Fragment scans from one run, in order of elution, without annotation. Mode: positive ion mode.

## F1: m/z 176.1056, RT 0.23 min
82.0531 / 50, 83.0571 / 3, 83.0617 / 11, 86.0250 / 11, 86.0470 / 2, 87.0454 / 4, 88.0181 / 3, 88.0219 / 18, 93.0459 / 4, 94.0530 / 21, 95.0610 / 22, 108.0695 / 12, 117.0502 / 3, 119.0866 / 3, 120.0568 / 4, 121.1021 / 3, 131.0870 / 3, 133.0665 / 3, 134.0729 / 40, 135.0791 / 100, 136.0837 / 5, 149.0247 / 6, 153.0912 / 4, 161.0841 / 12, 176.1055 / 87

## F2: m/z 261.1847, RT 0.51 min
84.9583 / 2, 149.0235 / 20, 205.1254 / 10, 261.1846 / 100

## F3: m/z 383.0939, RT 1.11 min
110.0728 / 10, 120.0824 / 11, 127.0403 / 5, 136.0768 / 2, 139.0509 / 2, 140.0681 / 99, 141.0736 / 3, 156.0789 / 4, 166.0873 / 4, 166.8001 / 2, 181.0858 / 8, 184.0745 / 2, 185.0446 / 27, 188.0734 / 2, 220.0734 / 3, 221.0421 / 17, 221.0804 / 9, 225.1097 / 15, 229.1235 / 2, 232.1099 / 4, 233.1128 / 2, 249.0647 / 10, 253.0954 / 2, 255.8220 / 2, 333.2648 / 2, 338.1736 / 4, 352.3661 / 2, 383.0996 / 100

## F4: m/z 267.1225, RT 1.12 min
75.0646 / 1, 84.0455 / 1, 95.0503 / 1, 95.0867 / 1, 99.0455 / 2, 99.0818 / 1, 110.0716 / 12, 111.0820 / 1, 120.0810 / 12, 121.0854 / 1, 136.0630 / 1, 156.0789 / 2, 166.0861 / 22, 167.0920 / 2, 207.0657 / 4, 207.0990 / 11, 208.0710 / 2, 208.1042 / 2, 209.0782 / 4, 221.1284 / 4, 223.1079 / 1, 223.1581 / 2, 244.8900 / 2, 249.0883 / 3, 249.1264 / 2, 251.1284 / 1, 251.1516 / 1, 267.1253 / 100

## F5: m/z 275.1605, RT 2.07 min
81.0705 / 10, 85.0402 / 24, 86.0970 / 19, 87.0557 / 14, 89.0350 / 16, 95.0496 / 11, 95.0860 / 11, 97.0652 / 12, 97.1017 / 12, 99.0445 / 16, 107.0858 / 11, 125.0962 / 21, 139.0390 / 15, 155.1087 / 11, 158.1174 / 15, 159.0914 / 14, 184.0757 / 10, 196.1331 / 28, 198.1491 / 18, 202.0862 / 18, 205.1222 / 14, 214.1438 / 12, 216.1596 / 14, 223.1325 / 23, 241.1066 / 15, 241.1433 / 24, 258.1703 / 11, 275.1599 / 100

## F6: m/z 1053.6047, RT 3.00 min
181.0513 / 1, 1053.6014 / 100

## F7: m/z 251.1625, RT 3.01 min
81.0704 / 17, 85.0653 / 11, 93.0703 / 15, 95.0495 / 11, 95.0860 / 17, 99.0445 / 16, 105.0702 / 11, 107.0859 / 18, 109.0651 / 17, 109.1014 / 12, 119.0857 / 12, 121.0649 / 12, 121.1013 / 8, 123.0806 / 15, 133.1012 / 15, 135.0804 / 10, 145.1010 / 9, 147.1166 / 13, 149.0959 / 8, 157.1013 / 8, 175.1115 / 15, 189.1272 / 8, 217.1224 / 13, 229.0746 / 16, 233.1531 / 14, 235.1329 / 13, 247.0847 / 8, 251.1658 / 100

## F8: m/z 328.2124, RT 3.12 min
81.0704 / 63, 93.0703 / 68, 95.0495 / 48, 95.0860 / 90, 97.0662 / 40, 99.0444 / 100, 107.0859 / 81, 109.0650 / 60, 109.1015 / 53, 111.0808 / 48, 119.0856 / 38, 121.1015 / 51, 123.0806 / 67, 125.0599 / 40, 125.0961 / 98, 127.0754 / 43, 127.1134 / 65, 133.1012 / 40, 135.0804 / 41, 137.0597 / 45, 137.0960 / 41, 141.0909 / 38, 149.0961 / 41, 153.0910 / 42, 155.1065 / 69, 183.1042 / 60, 189.1300 / 41, 275.2047 / 45

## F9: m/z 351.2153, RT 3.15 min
81.0704 / 5, 85.0653 / 3, 93.0703 / 4, 95.0495 / 3, 95.0860 / 5, 97.0651 / 3, 99.0444 / 7, 105.0702 / 3, 107.0859 / 5, 109.0651 / 5, 111.0807 / 4, 119.0858 / 4, 121.1014 / 4, 123.0806 / 5, 125.0961 / 5, 133.1012 / 4, 135.0804 / 3, 135.1168 / 3, 145.1012 / 3, 147.1166 / 3, 149.0979 / 4, 153.0910 / 4, 165.0909 / 3, 167.1068 / 3, 277.2158 / 3, 293.1719 / 6, 333.2105 / 5, 351.2202 / 100

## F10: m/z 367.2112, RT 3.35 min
81.0704 / 9, 93.0703 / 20, 95.0496 / 14, 95.0860 / 13, 97.0652 / 9, 99.0445 / 100, 99.0808 / 14, 101.0601 / 9, 107.0858 / 13, 109.0651 / 38, 109.1014 / 7, 111.0807 / 8, 119.0856 / 10, 123.0418 / 8, 123.0806 / 21, 125.0598 / 16, 127.0754 / 11, 133.1012 / 9, 135.0805 / 8, 137.0961 / 19, 147.0804 / 9, 165.0909 / 32, 183.1015 / 19, 225.1097 / 8, 267.1568 / 8, 348.2150 / 10, 349.1994 / 10, 367.2084 / 56

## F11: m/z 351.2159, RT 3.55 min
81.0705 / 7, 93.0704 / 8, 95.0860 / 7, 99.0444 / 10, 99.0808 / 5, 107.0859 / 9, 109.0651 / 7, 109.1014 / 6, 111.0808 / 6, 119.0857 / 6, 121.1013 / 6, 123.0806 / 8, 125.0599 / 5, 125.0962 / 7, 135.0804 / 5, 137.0961 / 5, 147.1168 / 6, 149.0961 / 7, 165.0910 / 6, 167.1067 / 9, 183.1017 / 12, 209.1170 / 13, 251.1249 / 10, 293.1743 / 21, 294.1774 / 5, 315.1950 / 5, 333.2055 / 12, 351.2143 / 100

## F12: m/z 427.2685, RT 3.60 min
81.0705 / 7, 83.0497 / 10, 85.0654 / 6, 93.0704 / 9, 95.0497 / 8, 95.0860 / 7, 97.0653 / 5, 99.0445 / 13, 107.0859 / 11, 109.0652 / 13, 109.1015 / 5, 111.0808 / 6, 121.1015 / 5, 123.0441 / 10, 123.0805 / 7, 125.0963 / 12, 127.0755 / 8, 143.1068 / 5, 149.0962 / 8, 151.0390 / 9, 153.0910 / 6, 165.0932 / 5, 167.1069 / 5, 177.0546 / 6, 183.1017 / 6, 247.1323 / 5, 275.1274 / 7, 427.2741 / 100

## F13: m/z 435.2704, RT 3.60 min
81.0704 / 37, 93.0713 / 38, 95.0496 / 33, 95.0860 / 38, 97.1026 / 42, 99.0444 / 59, 107.0859 / 53, 109.0657 / 39, 109.1015 / 75, 123.0806 / 33, 125.0962 / 72, 133.1014 / 33, 153.0909 / 31, 155.1067 / 38, 165.0932 / 33, 167.0703 / 77, 173.1172 / 96, 181.0494 / 55, 209.0808 / 40, 217.1428 / 58, 251.1260 / 34, 275.1536 / 47, 321.1732 / 32, 335.1829 / 66, 377.2324 / 84, 378.2346 / 30, 417.2596 / 100, 419.2832 / 62

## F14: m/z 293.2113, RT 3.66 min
81.0704 / 70, 93.0703 / 75, 95.0870 / 73, 99.0444 / 64, 99.0808 / 56, 105.0702 / 55, 107.0859 / 99, 109.0651 / 56, 109.1015 / 53, 119.0857 / 62, 121.1014 / 55, 123.0806 / 66, 125.0962 / 73, 127.0755 / 52, 127.1117 / 65, 133.1012 / 51, 135.0805 / 45, 137.0961 / 51, 145.1031 / 44, 147.1166 / 60, 149.0959 / 70, 151.1117 / 62, 153.0910 / 46, 159.1169 / 46, 163.1117 / 46, 275.2050 / 100, 277.1844 / 44, 293.2155 / 70

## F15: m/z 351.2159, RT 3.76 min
81.0705 / 8, 93.0704 / 9, 95.0496 / 5, 95.0861 / 8, 99.0445 / 16, 101.0601 / 7, 107.0871 / 10, 109.0652 / 6, 109.1017 / 5, 111.0808 / 7, 119.0857 / 6, 121.1013 / 8, 123.0806 / 8, 125.0978 / 14, 133.1013 / 6, 135.0821 / 7, 145.1011 / 6, 147.1171 / 7, 149.0962 / 8, 165.0909 / 6, 167.1066 / 8, 183.1016 / 7, 189.1272 / 6, 209.1170 / 13, 293.1740 / 6, 315.1949 / 7, 333.2058 / 13, 351.2144 / 100

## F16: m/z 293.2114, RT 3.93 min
79.0548 / 44, 81.0705 / 89, 93.0703 / 80, 95.0496 / 55, 95.0860 / 94, 99.0455 / 76, 99.0809 / 69, 105.0701 / 56, 107.0859 / 100, 109.0663 / 56, 109.1015 / 59, 119.0858 / 67, 121.1028 / 62, 123.0806 / 82, 125.0963 / 68, 127.1135 / 56, 131.0855 / 47, 133.1011 / 87, 135.0804 / 49, 137.0961 / 59, 147.1167 / 63, 149.0961 / 59, 151.1118 / 76, 159.1167 / 49, 206.1573 / 58, 252.1591 / 44, 275.2050 / 98, 277.2206 / 47

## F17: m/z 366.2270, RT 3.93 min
81.0704 / 2, 85.0654 / 2, 93.0704 / 3, 95.0496 / 2, 95.0859 / 3, 99.0444 / 5, 99.0819 / 2, 105.0714 / 2, 107.0870 / 3, 109.0651 / 3, 109.1015 / 2, 119.0872 / 2, 121.1014 / 2, 123.0807 / 2, 125.0961 / 3, 133.1011 / 3, 137.0959 / 2, 147.1168 / 2, 149.0960 / 3, 151.1117 / 3, 165.0907 / 2, 179.1065 / 2, 252.1251 / 2, 275.2000 / 4, 291.1927 / 5, 335.0910 / 3, 349.2055 / 3, 366.2252 / 100

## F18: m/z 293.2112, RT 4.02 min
81.0705 / 66, 93.0704 / 87, 95.0496 / 45, 95.0860 / 86, 99.0445 / 85, 99.0809 / 69, 105.0703 / 54, 107.0859 / 100, 109.0651 / 49, 109.1015 / 55, 111.0807 / 51, 119.0857 / 68, 121.1014 / 63, 123.0807 / 70, 125.0962 / 57, 127.1119 / 51, 133.1012 / 60, 135.0805 / 45, 145.1011 / 47, 147.1168 / 72, 149.0960 / 76, 151.1117 / 56, 159.1167 / 45, 275.1680 / 43, 275.2047 / 67, 277.1842 / 46, 277.2201 / 46, 293.2151 / 65

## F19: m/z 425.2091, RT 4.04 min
81.0705 / 65, 83.0496 / 59, 93.0703 / 53, 95.0496 / 53, 95.0860 / 85, 97.0652 / 45, 99.0445 / 94, 99.0808 / 41, 101.0601 / 100, 107.0859 / 90, 109.0652 / 60, 109.1014 / 51, 111.0808 / 40, 119.0857 / 53, 121.1012 / 45, 123.0807 / 59, 125.0961 / 90, 127.0757 / 37, 133.1013 / 36, 135.0804 / 40, 137.0961 / 39, 149.0962 / 41, 153.0908 / 55, 165.0908 / 39, 181.0838 / 40, 211.0941 / 51, 237.1102 / 39, 267.1205 / 40

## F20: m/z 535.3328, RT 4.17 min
89.0601 / 4, 93.0703 / 4, 95.0496 / 4, 95.0860 / 4, 97.1017 / 4, 99.0445 / 5, 107.0859 / 6, 109.0651 / 4, 109.1013 / 4, 111.0807 / 3, 123.0806 / 4, 125.0962 / 10, 135.0806 / 4, 137.0599 / 5, 153.0908 / 4, 184.0733 / 7, 189.1134 / 4, 227.1273 / 5, 309.1706 / 4, 333.2065 / 4, 335.1829 / 8, 379.2096 / 3, 393.2256 / 5, 419.2417 / 8, 477.2834 / 8, 478.2854 / 4, 517.3187 / 4, 535.3274 / 100

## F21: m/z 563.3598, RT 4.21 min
81.0704 / 3, 83.0496 / 3, 89.0602 / 7, 93.0702 / 3, 95.0496 / 3, 95.0859 / 4, 97.0662 / 3, 97.1017 / 3, 99.0445 / 4, 107.0857 / 5, 109.0652 / 4, 111.0818 / 3, 123.0821 / 3, 125.0964 / 8, 127.0753 / 3, 133.0858 / 5, 137.0598 / 3, 167.0701 / 3, 175.0987 / 3, 189.1145 / 4, 199.0992 / 4, 213.1118 / 6, 227.1277 / 5, 363.2202 / 3, 371.1553 / 4, 447.2800 / 5, 449.2921 / 3, 563.3644 / 100

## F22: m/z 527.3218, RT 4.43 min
81.0705 / 54, 83.0497 / 42, 83.0861 / 38, 85.0653 / 34, 93.0703 / 78, 95.0495 / 56, 95.0859 / 65, 97.0653 / 36, 97.1026 / 42, 99.0444 / 92, 105.0702 / 36, 107.0858 / 86, 109.0651 / 53, 109.1027 / 49, 111.0820 / 48, 119.0857 / 38, 121.1013 / 40, 123.0805 / 61, 125.0962 / 100, 133.1012 / 48, 135.0805 / 39, 143.1068 / 41, 149.0960 / 51, 151.1117 / 50, 153.0929 / 36, 163.1138 / 36, 165.0931 / 33, 183.1017 / 35

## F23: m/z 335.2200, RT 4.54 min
81.0704 / 5, 85.0662 / 3, 93.0704 / 4, 95.0496 / 2, 95.0860 / 5, 99.0455 / 2, 99.0820 / 2, 105.0704 / 2, 107.0858 / 4, 109.0652 / 3, 109.1027 / 3, 111.0807 / 2, 119.0858 / 3, 121.1014 / 3, 123.0806 / 4, 125.0962 / 4, 133.1012 / 3, 135.0807 / 3, 135.1170 / 2, 147.1170 / 2, 149.0981 / 3, 151.1119 / 3, 167.1091 / 3, 173.1347 / 2, 211.0972 / 2, 316.2847 / 3, 317.2151 / 3, 335.2189 / 100

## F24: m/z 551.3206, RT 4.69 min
81.0705 / 29, 83.0862 / 19, 93.0714 / 28, 95.0506 / 18, 95.0860 / 32, 97.1017 / 19, 99.0446 / 34, 107.0859 / 34, 109.0651 / 29, 109.1028 / 30, 111.0821 / 19, 121.1029 / 19, 123.0424 / 20, 123.0806 / 26, 125.0964 / 45, 133.1030 / 18, 135.0806 / 23, 149.0982 / 21, 163.1116 / 23, 165.0906 / 27, 184.0762 / 33, 189.1147 / 21, 191.1079 / 22, 193.1236 / 33, 227.1277 / 28, 249.1462 / 25, 309.1677 / 19, 551.3278 / 100

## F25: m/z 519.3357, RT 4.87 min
81.0704 / 7, 83.0498 / 4, 83.0862 / 4, 93.0704 / 6, 95.0497 / 4, 95.0860 / 7, 97.0651 / 4, 97.1016 / 5, 107.0859 / 10, 109.0651 / 5, 109.1014 / 6, 111.0807 / 4, 119.0857 / 5, 121.1015 / 7, 123.0805 / 5, 125.0964 / 9, 133.1009 / 5, 137.0595 / 8, 145.1010 / 4, 147.1170 / 5, 149.0957 / 5, 153.0913 / 4, 163.0746 / 4, 177.0545 / 6, 184.0731 / 6, 230.2479 / 10, 231.2510 / 11, 519.3335 / 100

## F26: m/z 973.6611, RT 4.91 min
268.2633 / 100, 269.2665 / 19, 371.3264 / 13, 372.3298 / 3

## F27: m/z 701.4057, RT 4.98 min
81.0704 / 2, 83.0862 / 1, 89.0601 / 2, 93.0703 / 2, 95.0860 / 2, 97.1016 / 2, 107.0858 / 3, 109.1014 / 2, 121.1012 / 1, 123.0807 / 2, 125.0962 / 3, 144.9929 / 4, 163.0034 / 100, 164.0065 / 4, 164.9983 / 2, 189.1120 / 2, 214.9897 / 1, 227.1272 / 3, 318.9823 / 2, 336.9928 / 1, 345.1703 / 58, 346.1736 / 11, 347.1673 / 2, 379.1460 / 3, 380.1480 / 1, 501.1500 / 2, 502.1525 / 1, 539.3174 / 3

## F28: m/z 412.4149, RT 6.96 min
81.0712 / 40, 82.0738 / 8, 85.0289 / 100, 85.0774 / 20, 85.1024 / 18, 87.0449 / 11, 95.0867 / 21, 106.1235 / 10, 109.1025 / 11, 112.0881 / 12, 123.1181 / 10, 273.0284 / 11, 296.1293 / 9, 296.3001 / 10, 339.2187 / 10, 368.3418 / 9, 386.1772 / 10, 394.4123 / 40, 395.3970 / 48, 396.3950 / 14

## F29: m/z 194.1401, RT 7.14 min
83.0609 / 27, 85.0766 / 45, 89.0603 / 27, 95.0608 / 26, 97.0765 / 37, 98.0717 / 29, 108.0558 / 20, 109.0764 / 33, 110.0716 / 59, 111.0804 / 19, 111.0920 / 80, 112.0873 / 100, 114.1028 / 17, 122.0715 / 24, 124.0872 / 29, 136.0868 / 88, 137.1087 / 22, 138.1024 / 29, 149.0820 / 49, 150.0662 / 28, 150.1023 / 24, 151.0975 / 34, 152.1200 / 32, 153.0769 / 24, 153.1132 / 64, 177.1134 / 74, 178.1361 / 23, 194.1427 / 80

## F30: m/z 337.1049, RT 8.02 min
100.9783 / 1, 128.1193 / 2, 201.7723 / 2, 274.8681 / 3, 290.8810 / 3, 296.1524 / 4, 308.8112 / 4, 314.8560 / 3, 315.8569 / 2, 315.8904 / 11, 326.8247 / 2, 337.1041 / 100

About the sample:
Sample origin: Homo sapiens
Instrument: Q Exactive
Preparation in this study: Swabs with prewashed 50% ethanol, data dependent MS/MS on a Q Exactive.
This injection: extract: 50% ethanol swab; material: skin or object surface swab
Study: MS Group 4 Person 4.1 through 4.4
